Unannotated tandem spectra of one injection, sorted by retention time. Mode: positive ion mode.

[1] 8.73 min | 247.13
big peaks: [118.0416,229.1079,230.1622]
mid-size peaks: [201.0793,148.0699,211.0656,175.1316,187.1141,72.0156,184.1227,130.0636,129.0468,116.0096,177.1080]
small peaks: [203.0215,135.8942,218.8037,238.2226,204.1040,173.1436,205.1495,121.1625,212.1649,163.0756,114.0038,213.0291,149.1171,185.0448]

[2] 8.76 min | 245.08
big peaks: [227.0274,199.0087,148.0610]
mid-size peaks: [228.1394,217.1167,134.0061,147.0925,184.9435,236.7959,86.0583,208.9945,161.0863]
small peaks: [130.0163,83.9606,128.9492,203.1351,187.1728,189.2034,216.1384,236.1492,201.0025,169.0479,171.0050,140.9820,213.1701,157.1555,170.1565,181.0658]

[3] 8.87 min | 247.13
big peaks: [118.0563,229.0543,230.1466]
mid-size peaks: [200.9579,148.0379,211.0432,71.9512,130.0071,116.0535,219.1816,187.1438,129.0695]
small peaks: [175.0642,212.1144,184.0953,113.9876,177.0884,149.1349,147.0433,237.8587,214.9155,203.0416,86.1192,135.0363,163.2022,123.0492,109.1104,173.1861]

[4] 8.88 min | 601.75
big peaks: [584.1589,552.8310,592.3981,579.5244,551.8455,544.0045,583.1163,455.2409,585.3464]
mid-size peaks: [593.4121,469.4450,503.1031,480.3273,553.5778,319.2448,586.8580,243.2549,557.1859,488.2346,427.2742,502.4100,565.4403,456.1737,471.6811,567.4160,536.6857,473.3770,577.3627]

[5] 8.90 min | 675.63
big peaks: [627.2026,547.3010,658.4082,657.3337,659.4810,578.3844]
mid-size peaks: [501.5187,419.2503,529.3650,530.2174,376.3477,618.7204,551.8849,643.3896,638.7795,577.4431,332.0891,528.5314,557.8975,614.4481,631.4203,593.7849,611.0446,640.7184,666.5023,587.3198,560.1769,562.9663]

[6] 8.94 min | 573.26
big peaks: [476.3308,555.1710]
mid-size peaks: [564.4977,473.2747,563.5370,554.2295,376.2156,556.2466,529.3648,348.1731,458.2704,523.5408,524.3706,441.2570,457.1226,477.3121,231.1452,444.2047,333.2194,551.7559,445.2437]
small peaks: [513.2657,508.4847,459.3002,235.1880,534.6796,565.3491,361.2845]

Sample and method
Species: Glutamicibacter arilaitensis and Penicillium sp.
Mass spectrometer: LTQ FT
Preparation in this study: Cultures on cheese curd medium extracted with butanol:acid or methanol; LC-MS/MS on an LTQ FT instrument.
Strain: G. arilaitensis JB182 with Penicillium sp. 12
Extract: methanol
Medium: cheese curd medium
Method: LTQ FT, LC-MS/MS
Study: Interkingdom Microbial Interactions from Bayley Hazen Blue Cheese
